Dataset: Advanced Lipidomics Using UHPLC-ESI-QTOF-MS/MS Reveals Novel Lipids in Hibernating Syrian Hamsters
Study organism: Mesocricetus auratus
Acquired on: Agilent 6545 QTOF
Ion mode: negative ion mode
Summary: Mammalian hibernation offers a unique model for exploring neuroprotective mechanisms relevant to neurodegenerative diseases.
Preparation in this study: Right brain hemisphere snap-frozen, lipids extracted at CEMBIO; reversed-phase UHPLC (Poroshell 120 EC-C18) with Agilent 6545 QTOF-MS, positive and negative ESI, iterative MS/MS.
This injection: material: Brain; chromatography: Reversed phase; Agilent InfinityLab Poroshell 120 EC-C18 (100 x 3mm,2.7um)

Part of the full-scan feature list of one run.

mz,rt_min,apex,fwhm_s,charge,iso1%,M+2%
627.522,9.35,1.9e3,11,1,42,-
840.711,9.35,7.6e2,11,-,-,-
822.570,9.35,9.2e2,15,-,-,-
647.539,9.36,2.2e3,10,-,-,-
608.524,9.36,1.6e3,9,-,-,-
903.596,9.36,1.2e3,12,-,-,-
846.790,9.36,7.9e2,7,1,60,-
983.019,9.37,9.1e2,5,-,-,-
646.551,9.37,6.7e2,8,-,-,-
84.011,9.38,8.7e2,11,-,-,-
609.527,9.38,8.1e2,9,-,-,-
581.394,9.38,7.6e2,22,-,-,-
564.526,9.38,2.7e3,8,1,16,-
512.353,9.39,7.4e2,49,-,-,-
1581.172,9.39,9.1e2,10,-,-,-
1579.170,9.39,3.6e3,10,-,-,-
1660.168,9.39,1.6e3,10,1,88,-
590.512,9.39,5.9e2,10,-,-,-
854.726,9.40,5.9e2,12,-,-,-
690.507,9.41,1.0e3,8,-,-,-
1662.174,9.41,9.8e2,10,1,40,-
843.589,9.41,9.5e2,14,-,-,-
1580.172,9.42,1.8e3,10,-,-,-
621.473,9.43,2.7e3,15,-,-,-
507.354,9.44,1.1e3,36,-,-,-
796.546,9.44,6.9e2,12,-,-,-
691.510,9.44,5.9e2,8,-,-,-
579.393,9.45,3.1e3,49,-,-,-
744.554,9.46,9.1e2,14,-,-,-
766.538,9.46,1.9e3,7,-,-,-
794.547,9.46,1.5e3,18,-,-,-
856.543,9.46,6.7e2,15,-,-,-
984.602,9.47,1.8e3,17,1,28,-
983.017,9.47,9.5e2,6,-,-,-
876.548,9.48,8.6e2,20,-,-,-
755.483,9.48,1.6e3,19,1,46,-
767.542,9.49,1.0e3,6,-,-,-
916.570,9.49,7.4e2,16,-,-,-
1064.599,9.49,2.9e3,20,1,62,24
622.477,9.49,1.3e3,5,-,-,-
858.548,9.49,7.5e2,16,-,-,-
860.471,9.50,7.1e2,12,-,-,-
837.486,9.50,7.1e2,8,-,-,-
859.468,9.51,1.4e3,8,-,-,-
922.575,9.51,1.2e3,19,-,-,-
814.559,9.52,1.2e3,30,-,-,-
1004.578,9.52,6.3e2,10,-,-,-
1146.602,9.53,1.2e3,9,1,56,-
923.579,9.53,6.4e2,11,-,-,-
620.525,9.54,1.1e3,8,-,-,-
941.471,9.55,7.1e2,9,-,-,-
903.569,9.55,6.8e2,2,-,-,-
815.563,9.56,7.7e2,23,-,-,-
481.323,9.57,1.1e3,50,-,-,-
213.058,9.59,7.4e2,5,-,-,-
836.541,9.60,6.1e2,30,-,-,-
745.602,9.62,1.3e3,9,-,-,-
299.258,9.62,8.5e2,2,-,-,-
898.536,9.63,9.2e2,9,-,-,-
954.544,9.64,2.7e3,10,1,58,22
319.231,9.64,9.4e2,14,-,-,-
781.577,9.64,8.1e2,7,-,-,-
1037.550,9.64,7.4e2,9,-,-,-
277.184,9.65,2.2e3,20,-,-,-
410.279,9.65,1.0e3,25,-,-,-
804.619,9.65,8.8e2,8,-,-,-
1118.549,9.65,6.2e2,9,1,73,-
875.523,9.65,5.9e2,10,-,-,-
780.575,9.66,1.3e3,7,-,-,-
793.550,9.66,1.1e3,9,-,-,-
1036.547,9.66,1.0e3,10,-,-,-
810.605,9.66,7.1e2,6,-,-,-
805.622,9.66,5.9e2,7,-,-,-
881.608,9.66,1.7e3,8,1,31,-
411.347,9.66,7.6e2,10,-,-,-
421.297,9.67,6.0e2,14,-,-,-
960.605,9.67,1.6e3,10,1,69,-
744.599,9.67,2.3e3,9,-,-,-
293.176,9.67,2.0e3,26,-,-,-
807.594,9.67,1.7e3,7,1,48,-
782.574,9.67,6.9e2,9,-,-,-
830.613,9.68,8.5e2,8,1,50,-
469.301,9.68,1.2e3,57,-,-,-
711.532,9.69,1.0e3,9,1,38,-
523.452,9.69,6.8e2,7,-,-,-
399.269,9.69,1.1e3,71,-,-,-
1068.623,9.69,9.3e2,8,-,-,-
912.532,9.69,5.9e2,8,-,-,-
927.611,9.70,1.1e3,15,-,-,-
1090.607,9.70,9.5e2,10,-,-,-
102.932,9.70,6.1e2,7,-,-,-
986.620,9.71,3.3e3,9,1,57,-
598.541,9.71,2.9e3,9,-,-,-
291.199,9.71,1.9e3,20,-,-,-
305.215,9.72,1.7e3,15,-,-,-
1008.608,9.72,1.2e3,14,1,54,-
846.612,9.72,1.1e3,13,-,-,-
800.529,9.72,6.2e2,11,-,-,-
926.602,9.73,1.8e3,25,-,-,-
1091.611,9.73,6.6e2,7,-,-,-
880.529,9.73,1.8e3,10,-,-,-
689.512,9.75,1.4e3,8,-,-,-
599.544,9.75,1.3e3,9,-,-,-
988.625,9.75,7.9e2,10,-,-,-
766.545,9.75,7.8e2,9,-,-,-
798.526,9.75,3.7e3,11,1,51,-
65.002,9.76,6.5e2,8,-,-,-
765.543,9.77,1.3e3,10,-,-,-
881.532,9.77,8.1e2,12,-,-,-
185.154,9.77,6.7e2,25,-,-,-
199.170,9.77,6.1e2,14,-,-,-
951.611,9.78,6.0e2,9,-,-,-
962.531,9.79,7.0e2,11,-,-,-
812.624,9.79,6.6e2,11,1,67,-
345.014,9.80,6.2e2,4,-,-,-
868.606,9.80,3.5e3,11,-,-,-
127.076,9.81,5.9e2,4,-,-,-
950.609,9.82,1.2e3,9,-,-,-
151.995,9.83,1.8e3,25,-,-,-
869.609,9.83,2.4e3,9,-,-,-
121.029,9.83,6.4e2,14,-,-,-
353.341,9.84,6.8e2,29,-,-,-
870.609,9.85,7.6e2,11,-,-,-
102.965,9.85,6.6e2,7,-,-,-
152.992,9.86,2.8e3,98,-,-,-
876.623,9.88,8.5e2,9,-,-,-
228.938,9.88,6.1e2,12,-,-,-
172.998,9.89,7.3e2,20,-,-,-
816.619,9.89,6.8e2,8,-,-,-
756.598,9.90,1.6e3,10,1,57,21
595.541,9.92,1.7e3,22,-,-,-
111.004,9.92,1.2e3,22,-,-,-
110.007,9.92,7.7e2,24,-,-,-
123.969,9.93,6.1e2,11,-,-,-
792.574,9.95,1.3e3,12,-,-,-
156.943,9.96,5.9e2,22,-,-,-
806.590,9.97,1.0e3,12,-,-,-
873.630,9.97,1.2e3,9,-,-,-
596.544,9.98,7.7e2,19,-,-,-
517.298,9.98,6.6e2,16,-,-,-
874.633,9.98,6.1e2,10,-,-,-
907.548,9.99,6.1e2,11,-,-,-
773.578,10.02,6.3e2,14,-,-,-
824.548,10.04,2.4e3,12,-,-,-
823.560,10.05,3.4e3,10,-,-,-
797.530,10.05,1.1e3,11,-,-,-
825.549,10.06,1.4e3,11,-,-,-
906.544,10.08,1.1e3,14,-,-,-
338.244,10.08,1.4e3,66,-,-,-
257.239,10.09,1.2e3,1,-,-,-
87.045,10.10,1.0e3,5,-,-,-
932.548,10.10,5.9e2,12,-,-,-
666.296,10.11,6.1e2,12,-,-,-
931.547,10.11,1.7e3,8,-,-,-
1012.546,10.11,1.2e3,11,1,61,-
586.497,10.11,9.9e2,8,-,-,-
519.281,10.11,6.7e2,21,-,-,-
1094.549,10.12,8.3e2,9,-,-,-
850.544,10.12,1.2e3,10,-,-,-
874.536,10.12,1.0e3,6,-,-,-
185.081,10.12,7.2e2,11,-,-,-
613.515,10.13,3.0e3,9,1,39,-
664.513,10.13,1.2e3,7,1,41,-
98.939,10.13,8.0e2,9,-,-,-
930.544,10.14,2.8e3,10,-,-,-
550.520,10.14,1.1e3,8,-,-,-
612.547,10.14,9.6e2,7,-,-,-
769.547,10.15,8.2e2,8,-,-,-
636.536,10.15,8.1e2,7,1,56,-
319.231,10.15,8.1e2,3,-,-,-
756.554,10.15,7.5e2,9,-,-,-
851.524,10.15,6.7e2,10,-,-,-
892.629,10.16,1.9e3,9,-,-,-
944.610,10.16,6.8e2,8,1,62,-
80.963,10.16,6.1e2,5,-,-,-
468.281,10.18,1.9e3,42,-,-,-
971.629,10.19,2.6e3,9,-,-,-
469.295,10.19,9.5e2,7,-,-,-
1053.632,10.20,8.9e2,9,-,-,-
741.543,10.20,2.2e3,10,-,-,-
850.576,10.21,1.4e3,10,-,-,-
905.620,10.21,1.0e3,7,-,-,-
815.622,10.21,1.5e3,7,-,-,-
794.612,10.21,9.9e2,7,-,-,-
1052.628,10.21,1.3e3,8,-,-,-
127.054,10.21,1.2e3,10,-,-,-
793.607,10.21,8.1e2,7,-,-,-
849.568,10.22,2.5e3,7,-,-,-
996.618,10.22,6.6e2,11,-,-,-
904.617,10.22,1.7e3,11,-,-,-
972.630,10.22,1.1e3,10,-,-,-
814.620,10.23,3.3e3,8,-,-,-
813.622,10.23,8.0e2,8,-,-,-
764.580,10.23,2.3e3,10,-,-,-
792.603,10.24,2.2e3,7,-,-,-
842.596,10.24,1.6e3,8,1,45,-
728.604,10.24,1.9e3,10,-,-,-
790.631,10.26,1.3e3,10,-,-,-
729.607,10.26,1.0e3,8,1,26,-
765.583,10.26,1.4e3,7,-,-,-
